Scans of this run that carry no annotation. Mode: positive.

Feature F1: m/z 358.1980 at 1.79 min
strong (>30%): 243.130 358.200
medium (5-30%): 107.057 114.090 116.072 129.103 133.102 163.075 180.066 227.099 231.857 244.136 262.110 265.247 329.277 332.211 339.233 356.182

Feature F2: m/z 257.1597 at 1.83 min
strong (>30%): 198.113 257.162
medium (5-30%): 85.066 132.953 134.960 147.119 164.983 170.115 173.988 179.106 191.965 197.125 199.120 209.982 214.981 228.947 239.148 240.136

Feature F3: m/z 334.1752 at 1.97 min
strong (>30%): 221.090 334.178
medium (5-30%): 86.097 130.066 141.111 159.040 159.066 175.085 176.088 201.088 203.081 222.097 227.147 273.174 316.171 324.168 332.122 332.282

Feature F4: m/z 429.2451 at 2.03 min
strong (>30%): 429.243
medium (5-30%): 86.098 150.170 183.149 187.108 188.114 197.089 225.088 226.096 238.121 239.110 281.125 299.136 316.161 339.214 351.174 351.692 427.245

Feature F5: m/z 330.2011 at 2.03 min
strong (>30%): 330.204
medium (5-30%): 81.072 86.098 139.114 155.080 158.058 171.082 200.106 214.121 215.141 217.122 229.103 229.153 265.249 287.153 311.294 312.302 317.257

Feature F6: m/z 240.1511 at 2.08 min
strong (>30%): 240.151
medium (5-30%): 98.096 116.075 116.993 117.081 132.061 137.084 149.014 150.088 153.010 165.006 166.027 166.060 167.992 177.008 223.169 230.109 232.139

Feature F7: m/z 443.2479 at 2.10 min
strong (>30%): 181.133 227.106 443.246
medium (5-30%): 87.060 129.067 199.142 200.118 214.116 228.123 244.130 245.115 261.049 283.182 311.168 328.187 419.100 441.179 441.247

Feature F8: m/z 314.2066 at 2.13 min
strong (>30%): 116.070 199.143 314.209
medium (5-30%): 86.094 117.071 118.088 153.138 159.066 176.090 181.136 200.145 215.138 216.121 266.256 298.185 312.295
weak (<5%): 154.122 196.071

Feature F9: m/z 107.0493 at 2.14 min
strong (>30%): 107.051
medium (5-30%): 93.021 103.526
weak (<5%): 94.653

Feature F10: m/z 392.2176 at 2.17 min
strong (>30%): 249.157 277.152 392.213
medium (5-30%): 83.023 116.072 119.049 136.075 147.045 249.119 260.123 267.141 278.164 279.139 293.165 365.196 374.181 374.271 390.149

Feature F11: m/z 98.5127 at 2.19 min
strong (>30%): 85.010 87.004 90.949 96.010

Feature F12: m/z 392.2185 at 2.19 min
strong (>30%): 136.076 260.127 277.152 392.214
medium (5-30%): 116.071 122.064 137.079 147.042 158.085 217.132 249.158 250.164 278.155 328.383 339.224 346.180 384.258 390.236

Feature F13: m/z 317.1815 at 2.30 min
strong (>30%): 84.090 102.089 123.118 160.133 173.126 187.110 188.150 195.120 201.121 217.122 282.195 301.123
medium (5-30%): 129.100 148.081 174.113 201.095 212.172 269.100

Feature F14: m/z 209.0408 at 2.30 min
strong (>30%): 209.040
medium (5-30%): 116.990 120.082 125.075 143.956 149.097 149.942 153.049 161.979 162.051 165.121 184.090 184.994 187.131 191.153 193.135 207.088
weak (<5%): 151.011

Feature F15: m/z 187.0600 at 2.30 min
strong (>30%): 98.976 113.024 164.030 187.057
medium (5-30%): 114.029 123.000 135.000 140.007 141.960 145.001 146.018 155.031 158.010 163.016 166.062 168.968 176.021 177.026

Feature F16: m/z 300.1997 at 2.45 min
strong (>30%): 300.198
medium (5-30%): 106.055 143.089 156.105 159.067 193.142 203.107 216.127 217.131 221.091 226.071 231.092 245.142 250.153 253.125 257.244 277.039 278.932

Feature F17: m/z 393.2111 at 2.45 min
strong (>30%): 116.071 149.022 166.058 196.117 209.131 221.065 226.153 230.101 263.096 279.147 290.120 298.149 299.696 309.160 340.078 347.173 391.208 391.237

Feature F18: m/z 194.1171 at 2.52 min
strong (>30%): 120.080 135.044 194.114
medium (5-30%): 98.989 107.050 120.054 128.962 132.957 146.975 149.008 149.977 150.934 151.115 153.977 164.985 170.046 182.114 192.125

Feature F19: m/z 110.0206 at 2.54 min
strong (>30%): 87.003 96.012 99.013
medium (5-30%): 78.004 83.049 89.008 90.013 98.087 105.013 110.018

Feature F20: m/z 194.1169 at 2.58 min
strong (>30%): 194.119
medium (5-30%): 83.087 110.974 116.966 126.968 128.967 135.023 135.043 151.148 152.937 153.979 154.054 169.951 169.993 183.113 184.127 192.082

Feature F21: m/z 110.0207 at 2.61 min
strong (>30%): 87.005 96.013 99.914 105.015 108.024
medium (5-30%): 86.102

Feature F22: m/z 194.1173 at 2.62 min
strong (>30%): 194.115
medium (5-30%): 110.976 120.042 125.099 135.045 136.042 145.991 148.973 149.942 151.150 153.982 156.969 160.011 170.955 171.991 175.020 182.011

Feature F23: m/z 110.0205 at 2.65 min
strong (>30%): 87.005 90.949 96.009 99.013
medium (5-30%): 95.034 96.999 99.950 100.986

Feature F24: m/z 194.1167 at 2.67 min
strong (>30%): 194.119
medium (5-30%): 117.072 123.054 131.001 134.958 135.047 143.969 153.984 154.020 154.968 162.971 164.986 169.963 170.975 171.997 173.980 177.151 192.128

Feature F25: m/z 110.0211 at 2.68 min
strong (>30%): 78.000 86.007 87.006 89.955 98.015 107.014
medium (5-30%): 87.042 96.010 97.008 99.013

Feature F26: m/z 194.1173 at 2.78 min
strong (>30%): 194.115
medium (5-30%): 95.087 96.039 128.063 131.070 135.043 144.981 148.993 151.981 166.964 167.950 170.998 171.993 172.974 178.107 183.129 187.115 192.133

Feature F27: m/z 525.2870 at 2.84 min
strong (>30%): 525.288
weak (<5%): 76.040 211.145 214.128 222.171 225.108 284.150 384.655 438.716 494.597 505.225 520.609 521.815 522.247 522.333 523.100 523.292 523.765

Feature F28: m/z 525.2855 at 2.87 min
strong (>30%): 525.286
medium (5-30%): 87.101 167.030 183.144 225.008 249.013 261.033 261.115 283.945 315.192 333.126 366.123 395.479 403.675 436.108 483.273 490.515 518.747

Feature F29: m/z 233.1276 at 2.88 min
strong (>30%): 117.037 159.091 216.101 233.124
medium (5-30%): 95.086 118.066 130.069 133.998 143.073 144.080 174.092 177.007 185.106 186.956 188.077 191.970 208.961 221.087

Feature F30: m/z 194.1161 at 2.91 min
strong (>30%): 194.114
medium (5-30%): 89.058 132.961 133.963 135.045 148.989 157.107 166.088 167.022 170.942 170.963 170.998 171.988 176.957 177.959 184.126 187.117 188.968

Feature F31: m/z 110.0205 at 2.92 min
strong (>30%): 87.005 96.009 99.015
medium (5-30%): 77.004 77.999 86.012 93.020 95.011 106.015 107.019

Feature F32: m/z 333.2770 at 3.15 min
strong (>30%): 333.282
medium (5-30%): 90.056 104.053 116.071 133.037 171.093 184.106 192.051 231.178 265.818 266.078 282.919 288.122 298.145 312.067 314.018 316.868 331.270

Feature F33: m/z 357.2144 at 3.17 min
strong (>30%): 250.155 357.215
medium (5-30%): 116.072 123.118 126.092 143.093 145.056 159.063 184.130 202.105 203.111 214.051 216.119 241.149 245.223 314.210 330.008 355.183

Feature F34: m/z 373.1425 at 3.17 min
strong (>30%): 168.100 293.186
medium (5-30%): 85.029 116.072 129.069 144.080 150.088 153.124 204.066 206.987 227.080 241.166 275.178 294.190 295.170 333.283 353.195 364.713

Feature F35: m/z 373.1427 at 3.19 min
strong (>30%): 168.101 293.188
medium (5-30%): 116.072 126.090 144.989 150.093 169.103 170.106 199.104 233.164 244.037 273.150 274.152 275.173 276.171 294.190 329.189 335.162

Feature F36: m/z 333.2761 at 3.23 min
strong (>30%): 333.275
medium (5-30%): 136.107 143.994 165.127 179.066 192.134 202.114 211.154 216.125 227.142 229.131 252.186 261.832 261.959 271.059 283.131 301.125 331.267

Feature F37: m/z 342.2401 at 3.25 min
strong (>30%): 229.154 342.240
medium (5-30%): 99.025 149.016 156.001 161.090 173.138 183.151 201.057 211.143 226.001 239.039 259.992 272.923 303.183 325.216 331.220 338.164

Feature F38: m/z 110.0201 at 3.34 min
strong (>30%): 87.006 96.005 99.015
medium (5-30%): 81.074 86.008 97.030 100.013 105.012

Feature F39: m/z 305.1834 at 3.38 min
strong (>30%): 180.102
medium (5-30%): 87.038 120.083 121.086 126.078 136.113 137.042 143.095 149.132 181.111 185.025 185.068 230.105 231.080 253.067 263.048 303.117 305.182

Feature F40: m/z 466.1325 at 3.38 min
strong (>30%): 361.145 379.155 443.115 464.239
medium (5-30%): 218.045 236.061 249.116 254.069 268.120 343.131 344.133 349.171 350.206 351.200 367.183 380.160
weak (<5%): 322.172 378.190

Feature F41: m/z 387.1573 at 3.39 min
strong (>30%): 180.102 305.185
medium (5-30%): 181.103 306.190
weak (<5%): 126.091 138.092

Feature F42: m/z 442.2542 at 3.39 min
strong (>30%): 116.071 200.124 215.140 228.121 327.189
medium (5-30%): 86.098 117.074 166.123 183.119 183.148 211.144 212.149 326.216 329.203 359.106 439.287 440.294 442.258

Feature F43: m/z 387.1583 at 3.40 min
strong (>30%): 180.101 305.183
medium (5-30%): 166.083 181.100 306.192 385.211
weak (<5%): 162.089 185.131 189.040 192.087 213.118 218.765 229.116 271.207 273.120 302.114 376.162 377.659

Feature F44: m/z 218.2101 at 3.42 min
strong (>30%): 218.211
medium (5-30%): 149.011 177.970 195.003 196.093 216.029
weak (<5%): 83.084 135.079 150.970 158.996 163.929 166.995 191.095 195.132 196.070 206.127 209.084 209.109

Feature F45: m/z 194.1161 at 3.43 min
strong (>30%): 194.118
medium (5-30%): 135.048 141.061 148.117 150.938 164.029 164.982 167.025 170.943 172.977 172.991 177.017 183.122
weak (<5%): 107.049 134.995 188.984

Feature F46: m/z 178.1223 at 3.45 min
strong (>30%): 178.126
medium (5-30%): 119.053 136.963 137.964 138.961 148.021 149.011 155.025 166.082

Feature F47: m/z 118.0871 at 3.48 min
strong (>30%): 118.088
medium (5-30%): 85.952 93.022 98.021 98.974 99.041
weak (<5%): 100.074

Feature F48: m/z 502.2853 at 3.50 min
strong (>30%): 448.248 466.259
medium (5-30%): 126.025 145.102 147.114 161.136 175.147 281.229 285.691 295.244 305.226 323.232 324.245 332.276 454.033 467.270 468.263 484.276

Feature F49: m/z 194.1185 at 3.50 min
strong (>30%): 135.044 194.117
medium (5-30%): 89.062 125.083 137.094 146.993 164.979 170.972 171.982 174.978 177.110 177.147 188.974

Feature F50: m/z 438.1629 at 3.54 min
strong (>30%): 438.163
medium (5-30%): 147.117 161.099 183.155 203.147 211.144 229.151 249.279 283.102 319.192 322.220 323.094 327.210 335.170 337.204 342.111 376.173 421.270

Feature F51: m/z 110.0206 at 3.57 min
strong (>30%): 87.005 99.012
medium (5-30%): 78.999 88.003 95.052 96.000 97.062 99.950 100.016 105.015

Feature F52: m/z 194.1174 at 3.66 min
strong (>30%): 194.119
medium (5-30%): 125.956 133.065 135.043 136.936 151.938 156.037 164.984 167.019 171.087 172.980 177.026 179.027 181.092 182.071 183.122

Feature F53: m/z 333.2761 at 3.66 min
strong (>30%): 236.128 237.121 331.267 333.279
medium (5-30%): 105.071 167.116 196.118 215.076 219.151 227.200 254.122 259.168 280.136 289.088 313.291 324.148 331.146 331.700

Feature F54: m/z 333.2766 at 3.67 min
strong (>30%): 236.129 331.257 333.274
medium (5-30%): 97.035 135.001 136.073 145.091 150.069 152.993 159.116 175.146 189.059 196.889 215.068 251.170 276.130 309.864 331.186

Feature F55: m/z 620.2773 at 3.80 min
strong (>30%): 217.134 620.275
medium (5-30%): 185.091 188.075 218.135 229.111 233.094 245.128 305.252 339.214 340.131 353.094 360.191 361.199 505.208 564.326 602.279 618.371

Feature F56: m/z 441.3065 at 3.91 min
strong (>30%): 215.137 441.302
medium (5-30%): 86.097 171.121 192.809 199.175 211.148 216.136 230.116 321.246 332.143 339.214 387.215 387.263 388.325 397.218 401.144 423.276

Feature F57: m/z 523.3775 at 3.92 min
strong (>30%): 521.361 523.374
medium (5-30%): 115.088 177.099 187.140 258.124 339.229 351.099 416.184 429.307 441.136 444.925 466.215 488.371 498.495 507.498 520.293 521.324

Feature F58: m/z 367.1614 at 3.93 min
strong (>30%): 270.110 367.158
medium (5-30%): 127.040 129.044 149.033 151.145 271.116 275.205 278.102 283.167 295.842 311.134 333.183 342.729 351.150 352.274 365.144 365.194

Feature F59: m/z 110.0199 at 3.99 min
strong (>30%): 86.012 87.006 99.015
medium (5-30%): 96.008 108.017

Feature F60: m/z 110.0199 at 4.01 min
strong (>30%): 86.006 87.002 90.008 90.945 96.011 100.009 104.037 105.012 108.018

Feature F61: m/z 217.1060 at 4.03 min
strong (>30%): 217.104
medium (5-30%): 110.998 113.962 140.002 170.975 171.051 173.984 179.055 185.079 190.080 192.022 193.126 194.069 199.079 202.096 202.138 211.983 212.956

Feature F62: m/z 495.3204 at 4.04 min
strong (>30%): 213.122
medium (5-30%): 104.117 116.069 138.103 156.136 184.075 184.131 214.121 283.055 283.197 304.154 312.188 371.118 401.045 403.183 417.107 451.172 482.206

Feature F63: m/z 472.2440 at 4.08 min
strong (>30%): 180.103 351.183 451.171 472.250
medium (5-30%): 162.130 202.105 209.159 211.060 229.076 229.144 240.179 359.207 372.255 397.201 427.126 431.295 433.149 446.200

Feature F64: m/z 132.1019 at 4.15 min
strong (>30%): 86.097 132.103
medium (5-30%): 87.103 96.016 99.006 104.980

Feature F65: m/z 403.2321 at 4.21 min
strong (>30%): 331.211 403.228
medium (5-30%): 86.100 113.036 126.092 133.030 143.086 156.110 157.065 180.092 199.146 238.088 274.026 284.180 337.204 365.700 380.074 401.346

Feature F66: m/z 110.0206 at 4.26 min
strong (>30%): 87.006 96.010 99.014
medium (5-30%): 88.025 92.052 95.012 97.952 98.018 105.015

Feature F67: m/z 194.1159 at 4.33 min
strong (>30%): 194.116
medium (5-30%): 83.060 89.058 133.086 135.044 150.958 151.952 153.974 168.944 176.973 191.122
weak (<5%): 170.962

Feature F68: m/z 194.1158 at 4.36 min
strong (>30%): 194.117
medium (5-30%): 89.058 120.081 121.020 135.041 149.017 151.969 154.960 155.930 165.011 169.954 170.944 189.044

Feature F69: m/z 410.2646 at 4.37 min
strong (>30%): 196.132 295.201
medium (5-30%): 116.071 159.118 168.139 168.190 169.144 197.136 201.167 235.135 296.203 315.213 321.207 354.242 355.254 372.266 391.289 410.268

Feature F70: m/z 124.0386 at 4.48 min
strong (>30%): 124.039
medium (5-30%): 113.962
weak (<5%): 84.959 99.948 100.008

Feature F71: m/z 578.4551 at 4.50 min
strong (>30%): 578.455
medium (5-30%): 171.065 171.147 227.056 242.154 265.090 295.247 405.159 412.324 419.164 495.263 508.674 524.444 542.440 543.416 560.450 561.440 571.478

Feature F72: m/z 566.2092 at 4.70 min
strong (>30%): 427.216 445.226 543.193
medium (5-30%): 409.204 428.219 446.224 463.234 525.180 544.195 545.194
weak (<5%): 389.182 407.192 526.188 563.223 564.359 566.210

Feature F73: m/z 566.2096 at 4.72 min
strong (>30%): 427.216 445.225 525.185 543.195 544.197
medium (5-30%): 389.264 409.208 428.216 429.232 446.228 463.237 526.185 545.194 547.189 566.212
weak (<5%): 371.258 433.232 470.914

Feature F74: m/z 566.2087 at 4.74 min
strong (>30%): 427.211 445.224 543.193
medium (5-30%): 408.172 409.200 411.238 428.214 446.229 447.234 463.234 525.180 526.185 537.295 542.219 544.204 545.192 564.356 566.206

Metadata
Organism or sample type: Mus musculus
Mass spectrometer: maXis
Preparation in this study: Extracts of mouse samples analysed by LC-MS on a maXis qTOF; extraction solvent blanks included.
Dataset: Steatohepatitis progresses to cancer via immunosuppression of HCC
